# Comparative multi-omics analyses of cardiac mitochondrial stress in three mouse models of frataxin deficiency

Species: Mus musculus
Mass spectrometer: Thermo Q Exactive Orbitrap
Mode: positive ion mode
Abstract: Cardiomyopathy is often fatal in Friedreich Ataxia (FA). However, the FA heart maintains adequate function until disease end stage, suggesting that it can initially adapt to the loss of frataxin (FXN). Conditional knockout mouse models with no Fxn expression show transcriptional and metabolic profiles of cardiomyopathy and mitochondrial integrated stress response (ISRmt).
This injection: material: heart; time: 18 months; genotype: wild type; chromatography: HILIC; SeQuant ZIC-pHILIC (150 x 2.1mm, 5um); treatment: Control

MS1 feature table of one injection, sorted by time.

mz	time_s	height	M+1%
343.164	808	4.4e4	-
631.019	808	4.2e4	-
196.080	808	3.4e4	-
203.006	808	3.0e4	-
166.054	808	3.0e4	-
184.045	808	2.9e4	-
546.999	810	2.0e5	24
605.979	810	1.0e5	-
183.061	810	7.9e4	-
189.153	810	4.8e4	-
357.226	810	3.8e4	-
126.999	810	3.7e4	-
627.948	811	1.6e5	29
181.028	811	7.8e4	-
589.991	811	6.8e4	-
589.009	811	5.0e4	-
222.055	811	4.6e4	-
719.090	811	3.3e4	-
351.068	811	3.2e4	-
935.031	811	2.8e4	-
389.095	812	4.7e5	14
225.072	812	1.0e5	-
212.103	812	6.6e4	-
359.084	812	6.6e4	-
191.164	812	5.2e4	-
383.217	812	5.1e4	-
190.157	812	4.9e4	-
124.024	812	4.5e4	-
551.952	812	4.4e4	-
179.630	813	2.2e5	-
212.105	813	1.0e5	-
205.155	813	9.2e4	-
144.138	813	4.7e4	-
333.058	813	3.4e4	-
248.088	815	5.5e4	-
868.138	815	4.5e4	-
372.545	817	9.8e4	24
152.071	817	6.6e4	-
423.182	817	4.0e4	-
545.959	817	3.9e4	-
228.170	817	3.9e4	-
212.087	818	1.2e5	-
175.144	818	8.5e4	-
627.201	818	7.1e4	-
82.674	818	5.1e4	-
248.097	820	2.8e5	-
258.110	820	2.0e5	-
426.991	820	1.8e5	12
458.181	820	1.6e5	24
912.004	820	9.9e4	-
277.103	820	4.8e4	-
164.070	820	3.1e4	-
347.149	821	1.3e5	-
766.064	821	6.7e4	32
566.078	821	5.3e4	-
933.985	821	4.0e4	-
234.087	822	2.0e5	-
132.073	822	7.8e4	-
410.086	822	5.0e4	-
131.053	822	2.8e4	-
212.106	823	8.6e4	-
551.968	823	5.1e4	-
320.109	823	3.7e4	-
448.973	823	3.6e4	-
164.057	827	1.5e5	-
290.098	827	9.4e4	-
394.091	827	6.8e4	-
248.090	827	5.4e4	-
126.074	827	3.9e4	-
176.038	827	2.8e4	-
263.087	829	1.8e5	-
348.140	829	6.3e4	-
193.132	830	6.5e4	-
199.132	830	4.1e4	-
274.014	830	3.1e4	-
181.083	831	3.1e4	-
426.007	832	5.8e4	-
328.186	832	2.9e4	-
246.110	834	1.6e5	-
340.081	834	1.4e5	12
559.158	834	5.9e4	-
486.042	834	5.7e4	-
315.158	834	5.0e4	-
250.051	834	4.0e4	-
529.969	834	3.6e4	-
289.231	834	2.9e4	-
307.083	835	4.1e5	25
402.226	835	6.6e4	-
824.246	835	4.3e4	29
306.093	835	3.8e4	-
156.077	836	2.5e5	7
519.178	836	4.4e4	-
399.144	836	3.4e4	-
288.228	838	1.7e5	-
112.050	838	1.3e5	-
249.071	838	1.2e5	-
192.050	838	6.5e4	-
657.123	838	6.1e4	27
568.137	838	5.6e4	-
270.148	838	4.2e4	-
